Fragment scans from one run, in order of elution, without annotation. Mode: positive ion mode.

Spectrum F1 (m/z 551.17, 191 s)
m/z = 353.221 431.241 487.149 489.220 491.132 497.130 505.148 506.324 507.148 515.093 532.212 533.043 534.143
Height = 351 339 377 307 351 440 364 824 931 1175 1606 9999 1054

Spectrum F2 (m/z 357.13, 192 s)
m/z = 253.137 292.917 295.058 296.239 297.216 311.068 312.066 313.125 321.058 321.883 338.093 339.093 340.030 347.697
Height = 429 575 976 732 524 1137 905 1634 1500 357 1477 9999 2519 360

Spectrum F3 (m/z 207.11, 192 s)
m/z = 94.992 132.976 148.023 151.028 160.926 162.139 163.044 164.014 164.923 177.069 178.979 188.986 190.104 197.893
Height = 414 306 328 472 1176 585 2341 816 945 351 1327 9999 2248 495

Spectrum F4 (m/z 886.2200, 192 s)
m/z = 257.229 437.147 477.028 562.501 592.143 597.061 698.462 738.147 774.706 821.564 824.150 841.322 867.069 867.920
Height = 1899 2297 1935 1719 2173 1620 1653 1993 2485 3330 1616 3556 5934 9999

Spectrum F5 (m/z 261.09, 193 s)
m/z = 171.951 200.106 201.019 202.124 215.056 216.193 217.198 218.142 219.064 229.110 233.115 242.156 243.084 243.988
Height = 7265 569 715 580 2683 974 1299 523 1402 453 732 2485 6728 9999

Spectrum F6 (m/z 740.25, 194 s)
m/z = 392.209 577.321 584.326 617.407 646.595 650.547 660.186 678.048 679.307 696.259 704.126 721.394 722.178 731.081
Height = 1064 1557 1379 1135 1189 2766 1084 1372 1120 2479 2512 1406 9999 2169

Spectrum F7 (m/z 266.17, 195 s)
m/z = 138.038 166.055 180.098 201.774 204.151 206.034 210.080 220.083 222.070 224.043 230.016 238.135 248.095 249.060
Height = 1266 568 436 301 502 929 398 1643 1083 338 746 576 9999 1149

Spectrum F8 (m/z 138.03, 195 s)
m/z = 68.955 69.928 72.022 81.990 95.994 97.046 101.972 109.058 110.012 111.053 119.990 121.078
Height = 1936 345 782 728 9999 1719 816 500 2558 4406 7602 2976

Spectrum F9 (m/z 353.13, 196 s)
m/z = 202.040 273.083 290.151 291.115 292.302 293.104 306.242 307.048 308.046 309.127 317.048 334.104 335.134 336.040
Height = 826 377 332 822 412 518 417 1354 816 1346 1346 1732 9999 2614

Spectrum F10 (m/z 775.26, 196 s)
m/z = 415.186 564.278 611.149 625.230 646.231 664.126 711.307 713.239 727.170 731.177 739.123 756.058 757.116 757.967
Height = 762 986 937 1529 702 1236 1165 1794 1127 1542 2131 1747 9999 953

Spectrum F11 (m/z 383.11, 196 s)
m/z = 251.066 307.184 321.040 322.045 323.133 324.003 337.078 339.149 347.079 355.144 364.218 365.084 366.066
Height = 547 326 713 367 532 353 1130 1252 1295 466 395 9999 1488

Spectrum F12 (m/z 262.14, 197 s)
m/z = 189.062 190.042 192.050 198.125 200.177 201.974 203.038 215.984 218.075 226.016 232.048 234.037 244.038 244.988
Height = 853 857 2492 1723 884 1022 845 3444 2036 1238 1003 831 9999 3794

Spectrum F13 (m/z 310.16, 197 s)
m/z = 210.126 222.150 238.128 248.034 250.054 251.166 264.161 265.108 266.080 274.125 282.196 291.147 292.101 293.176
Height = 443 514 523 668 953 532 1750 620 1276 1141 522 998 9999 1473

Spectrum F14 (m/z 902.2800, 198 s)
m/z = 375.270 615.162 648.270 674.091 682.154 726.404 778.302 837.546 861.017 866.170 870.582 872.359 883.538 884.264
Height = 1913 1964 2337 2702 2140 2578 1820 1809 1592 2184 2438 1869 2778 9999

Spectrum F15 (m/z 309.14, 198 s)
m/z = 137.105 246.152 247.209 248.065 250.202 262.101 263.054 264.144 265.068 273.055 281.134 290.153 291.115 292.021
Height = 446 547 630 488 383 318 820 771 1119 1451 453 2296 9999 1371

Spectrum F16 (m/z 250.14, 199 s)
m/z = 164.097 168.939 176.070 188.158 190.084 201.038 204.068 205.110 206.040 214.150 220.188 222.057 232.061 233.056
Height = 574 607 418 606 1268 561 1845 514 1788 949 391 824 9999 1853

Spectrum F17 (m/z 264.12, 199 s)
m/z = 178.050 190.099 200.161 202.165 204.100 206.196 218.091 220.156 222.023 228.082 229.204 236.091 246.125 247.085
Height = 929 390 423 984 956 363 1783 1494 479 991 440 800 9999 1610

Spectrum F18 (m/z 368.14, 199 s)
m/z = 306.170 307.098 308.252 321.154 322.140 323.182 324.122 325.263 332.087 333.080 349.118 350.108 351.024 359.003
Height = 1003 554 536 489 1167 618 1142 364 1385 344 2201 9999 1936 453

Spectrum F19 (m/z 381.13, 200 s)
m/z = 317.205 319.062 321.018 322.053 335.053 336.037 337.175 345.049 353.119 363.049 364.042
Height = 302 722 574 302 1360 608 1210 1060 457 9999 1146

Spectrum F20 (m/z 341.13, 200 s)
m/z = 277.113 279.104 280.088 281.097 295.049 296.095 297.099 305.105 313.234 322.201 323.102 324.081 332.200
Height = 396 696 511 440 1091 446 1136 1011 312 579 9999 1297 302

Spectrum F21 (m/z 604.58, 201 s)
m/z = 523.068 525.186 533.054 542.045 543.233 558.173 560.249 561.032 568.243 569.113 572.063 586.039 587.065 587.930
Height = 490 601 629 858 655 552 2193 1051 1229 1249 665 9999 7900 1304

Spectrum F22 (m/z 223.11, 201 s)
m/z = 119.976 160.990 162.129 162.966 176.115 177.013 178.062 179.143 180.086 195.021 204.054 205.076 206.008 207.062
Height = 7231 714 802 871 727 2824 816 1068 665 849 2846 9999 1715 668

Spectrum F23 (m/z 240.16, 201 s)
m/z = 166.068 180.002 194.075 195.037 196.126 198.135 204.044 208.227 210.191 212.087 222.076 223.033 231.082 231.785
Height = 1093 737 2207 888 657 626 751 321 520 1808 9999 1789 396 367

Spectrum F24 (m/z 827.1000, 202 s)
m/z = 377.242 382.331 503.329 654.813 674.819 728.242 746.884 781.931 783.321 790.564 791.211 808.313 809.049 810.228
Height = 1946 1640 3571 1889 1605 1400 2966 1860 3654 2239 3564 9999 4004 1708

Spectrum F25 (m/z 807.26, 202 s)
m/z = 616.892 632.229 633.326 705.370 719.250 734.858 763.183 771.251 775.427 779.606 788.227 788.856 789.362 790.421
Height = 3901 1922 2350 2705 2871 4370 4724 3894 2193 2323 2607 6767 9999 3501

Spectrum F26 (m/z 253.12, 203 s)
m/z = 139.089 166.007 192.100 193.099 194.173 206.189 207.109 208.137 209.152 217.222 225.210 234.091 235.085 236.134
Height = 565 432 637 898 648 1251 4502 998 975 449 546 3552 9999 1110

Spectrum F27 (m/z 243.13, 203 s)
m/z = 131.983 179.089 183.012 197.047 198.049 199.065 201.121 207.030 211.137 215.132 220.829 223.965 225.081 226.018
Height = 557 642 1348 2386 660 2398 600 831 1432 2033 499 781 9999 2041

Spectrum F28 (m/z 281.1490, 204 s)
m/z = 121.938 123.044 164.991 219.068 220.087 221.030 222.095 235.080 236.050 237.075 245.160 262.173 263.110 264.088
Height = 1061 903 1435 507 391 385 410 1014 467 746 2326 1398 9999 1562

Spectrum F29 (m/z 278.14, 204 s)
m/z = 176.196 190.125 206.009 216.115 218.043 219.113 232.021 233.094 234.075 236.106 241.997 250.114 260.081 260.966
Height = 734 968 426 803 1237 579 2246 1008 2495 742 1099 837 9999 1792

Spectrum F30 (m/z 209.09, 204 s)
m/z = 149.082 163.111 164.101 165.032 180.977 190.131 191.067 192.026 199.786
Height = 308 553 323 491 691 440 4074 9999 417

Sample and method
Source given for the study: Coral reef sea water
Mass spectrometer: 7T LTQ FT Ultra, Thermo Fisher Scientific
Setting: near-shore hard bottom reef
Material: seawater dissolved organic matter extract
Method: reverse phase LC, positive ESI, FT-ICR
Treatment: off reef seawater
Dataset: MetaboLights MTBLS281 - GNPS Sponge exhalent seawater contains a unique chemical profile of dissolved organic matter
